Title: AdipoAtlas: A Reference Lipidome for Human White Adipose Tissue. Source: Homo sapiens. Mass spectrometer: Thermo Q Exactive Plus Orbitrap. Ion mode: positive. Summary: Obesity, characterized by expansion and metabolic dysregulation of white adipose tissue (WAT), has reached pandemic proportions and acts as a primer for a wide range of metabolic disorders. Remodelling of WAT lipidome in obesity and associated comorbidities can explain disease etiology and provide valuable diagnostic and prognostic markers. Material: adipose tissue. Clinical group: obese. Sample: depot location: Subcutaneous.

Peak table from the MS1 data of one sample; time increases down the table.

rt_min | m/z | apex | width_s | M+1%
0.88 | 615.487 | 1.1e6 | 7 | -
0.88 | 586.416 | 6.9e5 | 7 | -
0.88 | 798.557 | 6.7e5 | 7 | -
0.88 | 281.248 | 6.5e5 | 10 | -
0.88 | 301.126 | 6.4e5 | 7 | -
0.88 | 154.123 | 4.8e5 | 7 | -
0.88 | 639.455 | 4.6e5 | 6 | -
0.89 | 431.281 | 1.1e6 | 10 | -
0.89 | 296.171 | 1.0e6 | 16 | -
0.89 | 358.207 | 6.8e5 | 12 | -
0.89 | 181.107 | 4.1e5 | 10 | -
0.89 | 355.196 | 4.1e5 | 7 | -
0.89 | 329.244 | 4.0e5 | 5 | -
0.89 | 386.239 | 2.1e6 | 8 | 30
0.89 | 206.139 | 2.1e6 | 10 | -
0.89 | 207.149 | 1.4e6 | 8 | -
0.89 | 233.150 | 1.2e6 | 10 | -
0.89 | 195.128 | 1.2e6 | 6 | -
0.89 | 177.981 | 1.2e6 | 15 | -
0.89 | 628.500 | 8.4e5 | 6 | -
0.90 | 299.258 | 1.5e6 | 10 | -
0.90 | 377.178 | 8.7e5 | 7 | -
0.90 | 303.232 | 6.4e5 | 10 | -
0.90 | 277.216 | 5.8e5 | 8 | -
0.90 | 452.322 | 5.6e5 | 13 | -
0.90 | 333.254 | 4.6e5 | 5 | -
0.91 | 232.108 | 1.5e6 | 9 | -
0.91 | 586.453 | 1.4e6 | 7 | 40
0.91 | 215.089 | 4.5e5 | 10 | -
0.91 | 322.186 | 3.2e5 | 6 | -
0.92 | 572.437 | 1.4e6 | 7 | 33
0.92 | 784.578 | 6.5e5 | 6 | -
0.92 | 602.411 | 3.7e5 | 5 | -
0.92 | 442.228 | 3.5e5 | 8 | -
0.92 | 791.476 | 3.5e5 | 8 | -
0.93 | 289.153 | 2.3e6 | 7 | -
0.93 | 293.091 | 2.2e6 | 11 | -
0.93 | 658.510 | 2.0e6 | 7 | 42
0.93 | 314.217 | 1.7e6 | 8 | -
0.93 | 814.552 | 1.6e6 | 12 | 53
0.93 | 297.243 | 1.6e6 | 12 | 29
0.93 | 153.066 | 1.5e6 | 9 | -
0.93 | 758.563 | 1.4e6 | 6 | -
0.93 | 389.276 | 1.0e6 | 10 | -
0.93 | 630.479 | 9.8e5 | 7 | -
0.93 | 345.152 | 9.4e5 | 12 | -
0.93 | 239.142 | 9.2e5 | 5 | -
0.93 | 273.131 | 7.7e5 | 8 | -
0.93 | 692.495 | 7.3e5 | 5 | -
0.93 | 506.457 | 6.1e5 | 8 | -
0.93 | 325.238 | 5.2e5 | 10 | -
0.93 | 672.526 | 5.2e5 | 7 | -
0.93 | 230.212 | 5.1e5 | 12 | -
0.93 | 583.430 | 4.7e5 | 6 | 74
0.93 | 486.255 | 3.9e5 | 18 | -
0.93 | 871.622 | 3.5e5 | 5 | 106
0.93 | 665.467 | 3.5e5 | 5 | -
0.93 | 760.505 | 3.4e5 | 13 | -
0.93 | 912.626 | 3.3e5 | 3 | -
0.93 | 879.620 | 2.9e5 | 5 | -
0.93 | 463.398 | 2.7e5 | 8 | -
0.94 | 644.495 | 2.4e6 | 7 | 35
0.94 | 262.134 | 1.8e6 | 10 | -
0.94 | 295.227 | 1.1e6 | 15 | -
0.94 | 195.129 | 5.2e5 | 3 | -
0.94 | 426.233 | 4.0e5 | 7 | -
0.94 | 625.942 | 3.6e5 | 5 | -
0.94 | 886.141 | 2.9e5 | 2 | -
0.94 | 707.455 | 2.6e5 | 6 | -
0.95 | 277.105 | 2.0e6 | 9 | -
0.95 | 500.270 | 8.1e5 | 15 | -
0.95 | 330.212 | 5.9e5 | 7 | -
0.95 | 474.255 | 2.8e5 | 12 | -
0.95 | 438.306 | 1.2e6 | 12 | -
0.95 | 415.777 | 3.2e5 | 8 | -
0.96 | 159.008 | 1.1e6 | 7 | -
0.96 | 219.005 | 7.3e5 | 8 | -
0.96 | 271.227 | 7.2e5 | 11 | -
0.96 | 285.210 | 5.5e5 | 8 | -
0.96 | 445.284 | 4.8e5 | 8 | -
0.96 | 436.390 | 4.5e5 | 8 | -
0.96 | 857.607 | 3.9e5 | 9 | 122
0.96 | 220.003 | 3.3e5 | 8 | -
0.96 | 758.490 | 3.1e5 | 9 | -
0.96 | 835.594 | 3.0e5 | 3 | -
0.96 | 316.321 | 3.0e5 | 3 | -
0.96 | 219.040 | 2.7e5 | 4 | -
0.96 | 360.194 | 2.6e5 | 3 | -
0.96 | 258.182 | 2.4e5 | 5 | -
0.97 | 367.196 | 2.1e6 | 16 | -
0.97 | 279.232 | 1.5e6 | 13 | 26
0.97 | 858.578 | 1.3e6 | 11 | 56
0.97 | 337.117 | 1.2e6 | 9 | -
0.97 | 430.265 | 1.2e6 | 9 | -
0.97 | 225.133 | 9.4e5 | 13 | -
0.97 | 218.007 | 8.5e5 | 8 | -
0.97 | 200.034 | 6.3e5 | 7 | -
0.97 | 544.297 | 6.3e5 | 16 | -
0.97 | 630.442 | 5.9e5 | 8 | -
0.97 | 886.610 | 5.3e5 | 11 | -
0.97 | 461.334 | 4.5e5 | 7 | -
0.97 | 902.134 | 4.1e5 | 16 | -
0.97 | 398.239 | 3.4e5 | 6 | -
0.97 | 184.057 | 3.3e5 | 6 | -
0.97 | 243.685 | 3.3e5 | 4 | -
0.97 | 885.638 | 2.8e5 | 6 | -
0.97 | 880.122 | 2.4e5 | 7 | -
0.98 | 424.792 | 1.3e6 | 13 | 32
0.98 | 402.277 | 5.8e5 | 7 | -
0.98 | 274.122 | 4.5e5 | 6 | -
0.98 | 231.135 | 3.8e5 | 4 | -
0.98 | 297.111 | 3.7e5 | 7 | -
0.99 | 774.557 | 2.4e6 | 8 | -
0.99 | 688.520 | 1.7e6 | 8 | 32
0.99 | 433.302 | 9.5e5 | 10 | 33
0.99 | 616.463 | 8.5e5 | 8 | -
0.99 | 389.178 | 8.3e5 | 19 | -
0.99 | 239.143 | 7.8e5 | 9 | -
0.99 | 708.489 | 6.2e5 | 6 | -
0.99 | 828.604 | 5.5e5 | 8 | 55
0.99 | 703.539 | 4.7e5 | 9 | -
0.99 | 893.635 | 4.3e5 | 6 | -
0.99 | 256.182 | 4.2e5 | 6 | -
0.99 | 634.947 | 3.5e5 | 15 | -
0.99 | 311.222 | 3.0e5 | 6 | -
0.99 | 776.563 | 2.8e5 | 6 | -
0.99 | 915.648 | 2.8e5 | 13 | -
0.99 | 373.270 | 2.7e5 | 6 | -
0.99 | 502.286 | 2.7e5 | 5 | -
0.99 | 792.574 | 2.7e5 | 7 | -
0.99 | 505.360 | 2.6e5 | 9 | -
0.99 | 929.664 | 2.6e5 | 11 | -
1.00 | 241.153 | 1.4e6 | 10 | -
1.00 | 474.335 | 1.2e6 | 12 | -
1.00 | 802.588 | 7.8e5 | 9 | 51
1.00 | 487.343 | 5.9e5 | 8 | 87
1.00 | 197.038 | 5.2e5 | 10 | -
1.00 | 674.469 | 4.7e5 | 6 | -
1.00 | 368.200 | 4.6e5 | 15 | -
1.00 | 736.521 | 4.3e5 | 7 | -
1.00 | 247.189 | 4.2e5 | 8 | -
1.00 | 315.196 | 4.1e5 | 8 | -
1.00 | 412.254 | 3.6e5 | 20 | -
1.00 | 930.636 | 3.0e5 | 11 | -
1.00 | 880.623 | 2.8e5 | 3 | -
1.00 | 266.125 | 2.8e5 | 7 | -
1.00 | 167.092 | 2.8e5 | 4 | -
1.00 | 421.204 | 2.6e5 | 4 | -
1.00 | 427.357 | 2.6e5 | 4 | -
1.01 | 177.102 | 4.4e5 | 9 | -
1.01 | 239.144 | 6.5e5 | 3 | -
1.01 | 674.505 | 5.2e5 | 8 | -
1.01 | 204.125 | 3.5e5 | 5 | -
1.01 | 751.481 | 2.4e5 | 7 | -
1.02 | 488.307 | 1.2e6 | 7 | 22
1.02 | 358.243 | 1.2e6 | 9 | 15
1.02 | 702.535 | 1.1e6 | 9 | -
1.02 | 775.561 | 9.3e5 | 9 | -
1.02 | 670.473 | 5.3e5 | 15 | -
1.02 | 832.552 | 4.7e5 | 13 | -
1.02 | 239.154 | 4.5e5 | 11 | -
1.02 | 191.103 | 3.9e5 | 7 | -
1.02 | 169.108 | 3.4e5 | 6 | -
1.02 | 749.534 | 3.0e5 | 8 | -
1.02 | 470.260 | 2.8e5 | 6 | -
1.03 | 474.291 | 7.3e5 | 9 | -
1.03 | 239.128 | 7.3e5 | 16 | -
1.03 | 477.328 | 7.0e5 | 9 | -
1.03 | 253.180 | 5.5e5 | 21 | -
1.03 | 605.550 | 4.6e5 | 8 | -
1.03 | 603.535 | 3.8e5 | 9 | -
1.03 | 648.460 | 3.4e5 | 12 | -
1.04 | 246.185 | 2.1e6 | 8 | -
1.04 | 656.458 | 7.4e5 | 16 | -
1.04 | 374.238 | 4.5e5 | 12 | -
1.04 | 341.200 | 4.5e5 | 16 | -
1.04 | 766.558 | 4.5e5 | 8 | 41
1.04 | 879.620 | 3.7e5 | 5 | -
1.04 | 916.150 | 3.5e5 | 10 | -
1.04 | 344.172 | 2.9e5 | 10 | -
1.04 | 758.581 | 2.6e5 | 6 | -
1.04 | 452.823 | 2.2e5 | 3 | -
1.05 | 874.573 | 2.4e6 | 14 | 54
1.05 | 742.560 | 1.5e6 | 8 | 46
1.05 | 462.342 | 9.6e5 | 11 | 30
1.05 | 902.604 | 9.5e5 | 11 | 41
1.05 | 474.837 | 7.0e5 | 9 | -
1.05 | 288.253 | 5.5e5 | 7 | -
1.05 | 569.541 | 5.4e5 | 6 | -
1.05 | 733.550 | 5.1e5 | 9 | -
1.05 | 300.192 | 4.6e5 | 2 | -
1.05 | 872.629 | 3.7e5 | 6 | -
1.05 | 718.494 | 3.6e5 | 8 | -
1.05 | 165.077 | 3.2e5 | 6 | -
1.05 | 578.522 | 3.0e5 | 8 | -
1.05 | 510.364 | 2.9e5 | 9 | -
1.05 | 794.590 | 2.8e5 | 5 | -
1.05 | 417.296 | 2.3e5 | 4 | -
1.06 | 184.108 | 1.7e6 | 12 | -
1.06 | 764.543 | 7.0e5 | 11 | 55
1.06 | 464.228 | 5.8e5 | 5 | 46
1.06 | 660.489 | 5.3e5 | 7 | -
1.06 | 448.781 | 5.0e5 | 9 | -
1.06 | 215.089 | 4.7e5 | 7 | -
1.06 | 804.531 | 2.7e5 | 11 | -
1.06 | 368.228 | 2.7e5 | 4 | -
1.07 | 402.233 | 1.0e6 | 17 | 20
1.07 | 670.975 | 4.2e5 | 11 | -
1.07 | 418.810 | 2.8e5 | 7 | -
1.07 | 455.309 | 2.3e5 | 8 | -
1.07 | 216.095 | 2.3e5 | 6 | -
1.08 | 509.356 | 8.4e5 | 10 | 50
1.08 | 973.738 | 3.8e5 | 19 | -
1.08 | 802.516 | 2.7e5 | 3 | -
1.08 | 657.461 | 2.7e5 | 7 | -
1.08 | 163.098 | 1.6e6 | 5 | -
1.08 | 300.211 | 6.5e5 | 8 | -
1.08 | 204.125 | 3.6e5 | 2 | -
1.08 | 456.280 | 2.8e5 | 21 | -
1.08 | 202.109 | 2.7e5 | 5 | -
1.08 | 283.183 | 2.2e5 | 6 | -
1.09 | 153.113 | 2.2e6 | 4 | -
1.09 | 321.131 | 1.3e6 | 9 | -
1.09 | 732.547 | 1.2e6 | 9 | -
1.09 | 167.129 | 1.1e6 | 3 | -
1.09 | 302.206 | 1.1e6 | 9 | -
1.09 | 194.140 | 7.9e5 | 3 | -
1.09 | 418.309 | 6.9e5 | 6 | -
1.09 | 285.179 | 4.2e5 | 10 | -
1.09 | 447.808 | 3.6e5 | 11 | -
1.09 | 878.599 | 3.5e5 | 6 | -
1.09 | 217.089 | 3.4e5 | 18 | -
1.09 | 329.236 | 3.3e5 | 8 | -
1.09 | 214.084 | 3.3e5 | 35 | -
1.09 | 463.378 | 3.1e5 | 8 | -
1.09 | 901.633 | 2.8e5 | 9 | -
1.09 | 175.098 | 2.7e5 | 3 | -
1.09 | 300.213 | 2.7e5 | 5 | -
1.09 | 214.095 | 2.7e5 | 2 | -
1.10 | 381.143 | 4.5e5 | 10 | -
1.10 | 432.288 | 4.0e5 | 13 | -
1.10 | 706.502 | 3.5e5 | 18 | -
1.10 | 317.211 | 2.9e5 | 10 | -
1.10 | 690.463 | 2.6e5 | 7 | -
1.10 | 245.078 | 2.4e5 | 6 | -
1.11 | 532.333 | 3.6e5 | 8 | -
1.11 | 179.093 | 3.1e5 | 7 | -
1.11 | 519.333 | 2.1e5 | 6 | -
1.12 | 328.233 | 1.9e6 | 10 | -
1.12 | 818.583 | 1.8e6 | 8 | 44
1.12 | 496.348 | 1.3e6 | 12 | 22
1.12 | 746.561 | 6.9e5 | 10 | 38
1.12 | 846.614 | 6.4e5 | 8 | 49
1.12 | 588.323 | 6.0e5 | 14 | -
1.12 | 286.186 | 5.6e5 | 11 | -
1.12 | 483.335 | 5.1e5 | 9 | -
1.12 | 437.790 | 5.1e5 | 9 | -
1.12 | 728.515 | 4.7e5 | 20 | -
1.12 | 876.579 | 3.4e5 | 11 | -
1.12 | 752.515 | 3.1e5 | 7 | -
1.12 | 189.055 | 2.6e5 | 9 | -
1.12 | 450.342 | 2.5e5 | 3 | -
1.12 | 848.557 | 2.4e5 | 10 | -
1.12 | 244.227 | 2.2e5 | 6 | -
1.12 | 303.209 | 2.2e5 | 3 | -
1.13 | 862.625 | 1.9e6 | 9 | 47
1.13 | 404.293 | 1.8e6 | 7 | 43
1.13 | 467.345 | 8.3e5 | 6 | 58
1.13 | 269.159 | 7.8e5 | 12 | -
1.13 | 192.123 | 7.7e5 | 10 | -
1.13 | 402.270 | 7.6e5 | 10 | -
1.13 | 521.355 | 6.3e5 | 11 | 27
1.13 | 678.973 | 6.3e5 | 17 | -
1.13 | 161.065 | 6.0e5 | 8 | -
1.13 | 946.631 | 5.0e5 | 13 | -
1.13 | 530.281 | 4.5e5 | 19 | -
1.13 | 718.530 | 4.5e5 | 5 | -
1.13 | 459.803 | 4.4e5 | 5 | -
1.13 | 518.317 | 3.9e5 | 9 | -
1.13 | 704.516 | 3.9e5 | 7 | -
1.13 | 469.821 | 3.6e5 | 10 | -
1.13 | 916.655 | 3.3e5 | 9 | -
1.13 | 412.226 | 3.1e5 | 11 | -
1.13 | 295.217 | 3.0e5 | 5 | -
1.13 | 518.281 | 2.8e5 | 16 | -
1.13 | 249.097 | 2.7e5 | 5 | -
1.13 | 392.136 | 2.6e5 | 4 | -
1.13 | 549.386 | 2.6e5 | 7 | -
1.13 | 951.677 | 2.6e5 | 3 | -
1.13 | 846.542 | 2.1e5 | 5 | -
1.13 | 217.050 | 2.1e5 | 5 | -
1.14 | 235.129 | 3.5e5 | 11 | -
1.14 | 418.265 | 3.4e5 | 12 | -
1.14 | 707.004 | 3.3e5 | 16 | -
1.14 | 218.092 | 3.2e5 | 16 | -
1.14 | 286.201 | 2.5e5 | 6 | -
1.14 | 230.129 | 1.7e6 | 11 | 16
1.14 | 918.599 | 1.6e6 | 11 | -
1.14 | 246.124 | 1.2e6 | 12 | -
1.14 | 454.337 | 1.1e6 | 8 | 51
1.14 | 338.622 | 4.3e5 | 5 | -
1.14 | 406.771 | 3.8e5 | 8 | -
1.14 | 701.487 | 3.4e5 | 25 | -
1.14 | 890.640 | 3.2e5 | 9 | -
1.14 | 301.198 | 2.9e5 | 7 | -
1.14 | 216.069 | 2.7e5 | 5 | -
1.14 | 729.518 | 2.2e5 | 4 | -
1.14 | 235.012 | 2.2e5 | 8 | -
1.15 | 397.303 | 1.4e6 | 7 | 38
1.15 | 810.557 | 1.4e6 | 7 | 56
1.15 | 411.222 | 1.3e6 | 17 | -
1.15 | 359.204 | 9.2e5 | 5 | -
1.15 | 298.186 | 8.0e5 | 5 | -
1.15 | 496.850 | 7.2e5 | 13 | -
1.15 | 715.001 | 6.5e5 | 15 | -
1.15 | 776.573 | 6.5e5 | 10 | -
1.15 | 788.551 | 6.0e5 | 10 | -
1.15 | 470.794 | 5.7e5 | 6 | 42
1.15 | 656.959 | 5.3e5 | 10 | -
1.15 | 531.871 | 5.1e5 | 10 | -
1.15 | 828.544 | 4.6e5 | 8 | -
1.15 | 439.350 | 4.2e5 | 6 | -
1.15 | 297.154 | 3.6e5 | 13 | -
1.15 | 422.774 | 3.6e5 | 5 | -
1.15 | 423.025 | 3.5e5 | 3 | -
1.15 | 762.521 | 2.8e5 | 8 | -
1.15 | 338.421 | 2.6e5 | 2 | -
1.16 | 294.160 | 1.2e6 | 6 | -
1.16 | 568.457 | 1.1e6 | 6 | 35
1.16 | 454.301 | 4.7e5 | 15 | -
1.16 | 351.980 | 3.1e5 | 6 | -
1.16 | 494.238 | 2.8e5 | 4 | -
1.16 | 356.352 | 2.2e5 | 3 | -
1.16 | 151.112 | 2.2e5 | 4 | -
1.17 | 158.154 | 1.5e6 | 61 | -
1.17 | 678.470 | 9.7e5 | 11 | 33
1.17 | 919.603 | 7.8e5 | 12 | -
1.17 | 505.305 | 6.2e5 | 8 | -
1.17 | 179.129 | 5.5e5 | 5 | -
1.17 | 468.971 | 4.9e5 | 4 | 61
1.17 | 729.017 | 4.1e5 | 18 | -
1.17 | 231.135 | 3.7e5 | 12 | -
1.17 | 219.135 | 3.6e5 | 16 | -
1.17 | 154.098 | 3.0e5 | 16 | -
1.17 | 563.699 | 3.0e5 | 5 | -
1.17 | 693.490 | 2.7e5 | 14 | -
1.17 | 434.208 | 2.6e5 | 14 | -
1.17 | 160.097 | 2.4e5 | 16 | -
1.17 | 314.305 | 2.3e5 | 10 | -
1.18 | 414.295 | 1.2e6 | 7 | 45
1.18 | 466.389 | 1.1e6 | 5 | 23
1.18 | 404.311 | 6.2e5 | 8 | 47
1.18 | 169.122 | 4.5e5 | 4 | -
1.18 | 225.149 | 3.6e5 | 12 | -
1.18 | 947.634 | 3.1e5 | 11 | -
1.18 | 315.253 | 2.7e5 | 4 | -
1.18 | 197.154 | 2.2e5 | 3 | -
1.19 | 540.426 | 2.3e6 | 5 | 33
1.19 | 227.175 | 1.7e6 | 16 | -
1.19 | 328.212 | 1.3e6 | 4 | 18
1.19 | 297.242 | 9.3e5 | 5 | -
1.19 | 531.369 | 7.2e5 | 9 | -
1.19 | 295.190 | 6.5e5 | 6 | -
1.19 | 334.295 | 5.0e5 | 4 | -
1.19 | 330.227 | 4.6e5 | 5 | -
1.19 | 452.373 | 4.4e5 | 4 | -
1.19 | 309.206 | 4.2e5 | 6 | -
1.19 | 863.611 | 4.1e5 | 8 | -
1.19 | 213.148 | 2.9e5 | 17 | -
1.19 | 301.216 | 2.6e5 | 3 | -
1.19 | 319.227 | 2.6e5 | 8 | -
1.19 | 251.164 | 2.5e5 | 11 | -
1.19 | 302.233 | 2.5e5 | 3 | -
1.19 | 285.206 | 2.5e5 | 5 | -
1.19 | 923.646 | 2.4e5 | 7 | 98
1.19 | 277.216 | 2.4e5 | 4 | -
1.20 | 504.301 | 2.4e6 | 9 | -
1.20 | 446.260 | 7.6e5 | 20 | -
1.20 | 313.237 | 5.7e5 | 6 | -
1.20 | 269.211 | 5.0e5 | 7 | -
1.20 | 317.269 | 4.4e5 | 3 | -
1.20 | 574.307 | 3.9e5 | 22 | -
1.20 | 790.588 | 3.9e5 | 8 | 61
1.20 | 512.278 | 3.8e5 | 7 | -
1.20 | 181.122 | 3.6e5 | 7 | -
1.20 | 298.246 | 3.3e5 | 2 | -
1.20 | 283.190 | 3.0e5 | 6 | -
1.20 | 235.169 | 3.0e5 | 10 | -
1.20 | 293.175 | 2.8e5 | 4 | -
1.20 | 358.368 | 2.6e5 | 4 | -
1.20 | 243.159 | 2.5e5 | 3 | -
1.20 | 271.190 | 2.2e5 | 2 | -
1.21 | 273.084 | 1.5e6 | 6 | -
1.21 | 518.361 | 1.2e6 | 9 | 22
1.21 | 272.222 | 1.1e6 | 4 | -
1.21 | 254.211 | 5.9e5 | 4 | -
1.21 | 565.381 | 5.5e5 | 9 | -
1.21 | 333.167 | 4.6e5 | 4 | -
1.21 | 239.994 | 4.4e5 | 10 | -
1.21 | 155.107 | 4.2e5 | 5 | -
